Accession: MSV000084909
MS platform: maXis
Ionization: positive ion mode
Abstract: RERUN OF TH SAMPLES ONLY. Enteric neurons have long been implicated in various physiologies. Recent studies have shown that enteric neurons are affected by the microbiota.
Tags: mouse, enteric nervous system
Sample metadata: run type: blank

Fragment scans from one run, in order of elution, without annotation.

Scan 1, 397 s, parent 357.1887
m/z | I
---: | ---:
69.0694 | 6
83.0860 | 6
185.1540 | 7
327.1779 | 100
328.1806 | 14
357.1884 | 28

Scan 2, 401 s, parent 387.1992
m/z | I
---: | ---:
69.0696 | 4
83.0845 | 6
123.1170 | 4
155.1419 | 5
185.1527 | 15
327.1775 | 100
328.1811 | 14
329.1827 | 4
357.1872 | 15
387.1990 | 53

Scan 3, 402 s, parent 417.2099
m/z | I
---: | ---:
83.0860 | 7
125.1309 | 5
155.1430 | 7
185.0413 | 4
185.1528 | 16
215.0526 | 6
245.0620 | 10
327.1776 | 100
328.1819 | 15
329.1823 | 5
357.1889 | 23
387.1982 | 41
388.2018 | 11
417.2088 | 93

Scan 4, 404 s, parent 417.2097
m/z | I
---: | ---:
83.0860 | 6
125.1322 | 4
155.1423 | 5
185.0411 | 6
185.1534 | 18
215.0509 | 7
245.0619 | 5
327.1785 | 100
328.1818 | 20
357.1890 | 21
387.1994 | 53
388.2021 | 11
417.2093 | 62

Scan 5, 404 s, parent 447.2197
m/z | I
---: | ---:
155.1422 | 6
185.0434 | 6
185.1532 | 18
215.0534 | 11
245.0659 | 12
275.0710 | 6
327.1791 | 79
328.1790 | 13
357.1915 | 18
387.1961 | 26
388.2034 | 5
417.2075 | 61
418.2132 | 11
447.2200 | 100

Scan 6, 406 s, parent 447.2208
m/z | I
---: | ---:
103.0389 | 6
125.1322 | 5
185.0424 | 6
185.1552 | 18
215.0522 | 8
245.0631 | 14
327.1776 | 100
328.1799 | 15
357.1888 | 16
358.1879 | 6
387.1982 | 46
388.2028 | 11
417.2096 | 61
418.2114 | 10
447.2187 | 84

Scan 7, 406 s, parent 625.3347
m/z | I
---: | ---:
477.9907 | 5
540.0065 | 10
622.0290 | 100
623.0298 | 27

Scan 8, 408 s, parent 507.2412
m/z | I
---: | ---:
103.0372 | 6
186.0443 | 5
215.0535 | 12
245.0648 | 12
275.0745 | 19
276.0758 | 6
305.0817 | 11
327.1788 | 24
387.1994 | 13
417.2121 | 18
447.2192 | 29
477.2298 | 27
507.2401 | 100

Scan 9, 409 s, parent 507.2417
m/z | I
---: | ---:
83.0857 | 2
103.0385 | 3
125.0209 | 4
155.1424 | 4
185.1541 | 5
186.0477 | 3
215.0528 | 16
245.0641 | 14
275.0749 | 15
276.0826 | 2
285.1664 | 4
305.0813 | 9
306.0864 | 3
327.1783 | 51
328.1828 | 8
335.0957 | 4
357.1886 | 9
358.1866 | 4
387.2000 | 21
388.1984 | 3
417.2074 | 30
418.2173 | 4
447.2205 | 30
448.2279 | 6
477.2314 | 40
478.2317 | 15
507.2409 | 100

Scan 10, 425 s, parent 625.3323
m/z | I
---: | ---:
477.9895 | 5
540.0056 | 14
558.0146 | 5
622.0287 | 100
623.0312 | 27

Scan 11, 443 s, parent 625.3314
m/z | I
---: | ---:
477.9904 | 4
540.0054 | 12
622.0287 | 100
623.0314 | 27

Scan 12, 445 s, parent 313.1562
m/z | I
---: | ---:
100.9899 | 5
119.0024 | 4
145.0173 | 11
161.0956 | 36
163.0270 | 14
163.0765 | 4
177.1278 | 100
178.1297 | 9
181.0366 | 8
189.0428 | 26
204.0906 | 5
207.0540 | 30

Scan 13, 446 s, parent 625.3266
m/z | I
---: | ---:
540.0071 | 11
622.0291 | 100
623.0321 | 28
625.3284 | 8

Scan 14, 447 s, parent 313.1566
m/z | I
---: | ---:
100.9910 | 8
105.0688 | 4
119.0003 | 5
119.0838 | 4
121.0643 | 5
145.0172 | 14
157.1041 | 4
160.0005 | 4
161.0964 | 36
162.0979 | 5
163.0276 | 20
163.0711 | 5
177.1277 | 100
178.1318 | 9
179.0703 | 4
189.0425 | 33
204.0904 | 10
207.0535 | 38
275.0918 | 4
311.1144 | 8

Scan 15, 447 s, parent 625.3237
m/z | I
---: | ---:
477.9890 | 5
540.0048 | 12
558.0161 | 4
622.0286 | 100
623.0312 | 26
625.3297 | 4

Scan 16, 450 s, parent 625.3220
m/z | I
---: | ---:
477.9895 | 4
540.0063 | 13
558.0182 | 4
622.0286 | 100
623.0317 | 27

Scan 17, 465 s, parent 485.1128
m/z | I
---: | ---:
483.9249 | 5
485.1115 | 100

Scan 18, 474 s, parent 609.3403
m/z | I
---: | ---:
607.3225 | 3
609.3400 | 100

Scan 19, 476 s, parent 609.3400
m/z | I
---: | ---:
200.9500 | 1
323.1553 | 1
607.3254 | 3
609.3412 | 100

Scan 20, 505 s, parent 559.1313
m/z | I
---: | ---:
80.9477 | 1
137.0979 | 2
301.0626 | 1
357.0715 | 2
559.1308 | 100

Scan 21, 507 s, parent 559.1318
m/z | I
---: | ---:
355.0486 | 4
559.1327 | 100

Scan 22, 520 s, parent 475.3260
m/z | I
---: | ---:
184.8884 | 4
251.0437 | 4
307.1091 | 5
327.1749 | 6
447.2155 | 4
473.3322 | 6
473.4058 | 5
475.3251 | 100

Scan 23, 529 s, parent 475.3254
m/z | I
---: | ---:
184.8907 | 11
327.1765 | 4
363.1685 | 4
447.2238 | 6
472.3352 | 4
473.3090 | 5
473.3458 | 11
475.3240 | 100

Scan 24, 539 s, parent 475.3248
m/z | I
---: | ---:
80.9466 | 5
184.8889 | 18
185.8883 | 5
307.1145 | 5
327.1724 | 4
417.2122 | 8
447.2243 | 5
473.2747 | 6
473.3446 | 6
473.4100 | 6
475.3249 | 100

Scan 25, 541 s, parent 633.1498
m/z | I
---: | ---:
80.9467 | 4
184.8861 | 3
225.0420 | 2
242.8451 | 2
282.0523 | 3
287.0068 | 3
293.1356 | 2
355.0654 | 4
356.0697 | 2
357.0661 | 4
373.0973 | 2
633.1509 | 100

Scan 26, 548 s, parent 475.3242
m/z | I
---: | ---:
184.8886 | 6
473.3434 | 13
473.3961 | 9
475.3263 | 100

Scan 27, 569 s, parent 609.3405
m/z | I
---: | ---:
137.0926 | 1
184.8896 | 1
277.1091 | 1
355.0674 | 1
607.3179 | 4
609.3387 | 100

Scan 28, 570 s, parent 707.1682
m/z | I
---: | ---:
123.0420 | 1
167.0562 | 1
223.0618 | 3
225.0631 | 2
256.8182 | 1
283.0451 | 2
287.0034 | 1
299.0645 | 2
301.0539 | 1
343.0212 | 1
355.0705 | 4
356.0701 | 2
357.0620 | 2
359.0251 | 1
361.0282 | 2
371.1002 | 1
416.3254 | 2
431.0886 | 1
691.5973 | 1
707.1671 | 100

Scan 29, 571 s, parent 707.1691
m/z | I
---: | ---:
80.9486 | 1
169.0517 | 1
171.0240 | 1
184.8894 | 1
223.0631 | 2
225.0427 | 1
242.8458 | 1
281.0457 | 1
283.0432 | 1
287.0039 | 1
299.0649 | 1
300.0614 | 1
301.0586 | 3
355.0688 | 3
356.0697 | 2
357.0634 | 2
358.0724 | 1
359.0338 | 1
359.0716 | 1
360.0355 | 1
361.0266 | 3
373.1027 | 2
391.3022 | 1
430.1014 | 1
431.0883 | 2
433.0918 | 1
643.5851 | 1
691.5927 | 1
707.1665 | 100

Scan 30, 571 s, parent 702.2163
m/z | I
---: | ---:
167.0542 | 13
178.9967 | 6
194.9968 | 6
213.0014 | 8
223.0626 | 36
225.0424 | 13
281.0495 | 15
285.0080 | 21
287.0117 | 5
297.0829 | 13
299.0604 | 30
300.0612 | 7
301.0666 | 7
303.0203 | 6
341.0204 | 21
355.0697 | 100
356.0703 | 24
357.0647 | 16
359.0299 | 34
360.0220 | 8
361.0329 | 5
371.1017 | 24
391.3034 | 5
429.0912 | 15
430.0908 | 7
431.0831 | 5
446.1228 | 8
447.1175 | 6
643.5870 | 5

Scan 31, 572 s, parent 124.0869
m/z | I
---: | ---:
77.0383 | 7
79.0553 | 13
81.0696 | 7
84.0631 | 6
106.0642 | 40
107.0728 | 31
120.0796 | 9
121.0873 | 31
122.0957 | 100
124.0865 | 29

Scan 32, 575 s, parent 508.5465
m/z | I
---: | ---:
80.9466 | 4
109.1005 | 2
123.0428 | 2
184.8888 | 2
244.8440 | 2
255.0806 | 2
284.2958 | 5
285.3003 | 2
305.0812 | 2
312.3244 | 2
327.1697 | 2
387.1997 | 2
417.2036 | 2
447.2104 | 2
477.2334 | 3
505.3439 | 3
505.5491 | 3
506.5612 | 9
508.5437 | 100

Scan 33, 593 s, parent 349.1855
m/z | I
---: | ---:
237.1085 | 8
291.1208 | 8
293.1391 | 8
347.1381 | 6
347.1748 | 18
349.1834 | 100

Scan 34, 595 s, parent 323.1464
m/z | I
---: | ---:
161.0991 | 54
215.8856 | 51
233.9007 | 93
237.1109 | 69
238.8789 | 87
239.8763 | 49
261.8883 | 79
303.1371 | 100
321.1631 | 100
323.1487 | 74

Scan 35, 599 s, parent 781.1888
m/z | I
---: | ---:
184.8904 | 2
223.0643 | 3
224.0632 | 2
225.0419 | 4
281.0503 | 2
283.0448 | 1
284.8120 | 1
285.0092 | 5
286.0101 | 2
287.0025 | 2
299.0608 | 3
300.0648 | 5
301.0611 | 2
341.0152 | 2
342.0134 | 1
355.0704 | 7
356.0685 | 8
357.0679 | 9
358.0652 | 2
359.0636 | 2
360.0306 | 3
361.0211 | 2
371.1048 | 3
372.1006 | 3
373.1001 | 2
429.0903 | 2
430.0909 | 1
431.0891 | 2
447.1171 | 1
665.5701 | 2
666.5504 | 1
781.1863 | 100

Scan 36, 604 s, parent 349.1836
m/z | I
---: | ---:
123.0830 | 6
147.1177 | 5
211.0936 | 6
249.1416 | 5
289.1423 | 5
292.2068 | 5
293.1360 | 11
347.1711 | 18
347.2185 | 8
349.1825 | 100

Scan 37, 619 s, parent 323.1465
m/z | I
---: | ---:
74.0601 | 25
83.0870 | 19
126.9678 | 24
133.0989 | 20
133.9768 | 23
137.0983 | 26
165.0861 | 22
210.8874 | 21
215.8858 | 26
230.8671 | 33
233.8985 | 48
238.8809 | 33
265.1013 | 37
279.1553 | 20
303.1418 | 28
321.1249 | 21
321.1611 | 32
323.1447 | 100

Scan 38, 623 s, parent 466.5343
m/z | I
---: | ---:
123.0431 | 5
124.0860 | 4
147.1190 | 3
181.0810 | 3
195.0641 | 3
211.0903 | 3
223.0902 | 4
225.0424 | 3
235.1284 | 3
237.1083 | 5
265.0989 | 4
282.0486 | 3
295.1480 | 4
335.1808 | 7
409.1783 | 3
464.2610 | 3
466.5326 | 100

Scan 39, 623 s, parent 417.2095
m/z | I
---: | ---:
69.0689 | 7
119.0850 | 5
137.0590 | 5
179.1043 | 5
185.1537 | 20
186.1555 | 5
193.0814 | 8
238.1572 | 6
245.0621 | 6
255.1309 | 5
327.1769 | 100
328.1763 | 10
329.1734 | 7
357.1858 | 20
387.1987 | 22
415.2016 | 8
415.2401 | 7
415.2902 | 11
417.2086 | 71

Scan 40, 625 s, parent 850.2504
m/z | I
---: | ---:
149.0432 | 7
223.0623 | 20
224.0638 | 4
225.0416 | 5
266.9997 | 5
281.0493 | 12
285.0098 | 11
297.0789 | 9
299.0614 | 23
300.0635 | 7
341.0151 | 10
355.0688 | 100
356.0694 | 31
357.0675 | 16
358.0658 | 5
359.0278 | 25
360.0291 | 7
361.0251 | 6
371.0993 | 39
372.1037 | 9
373.0875 | 6
429.0876 | 23
430.0888 | 9
445.1227 | 5
446.1212 | 6
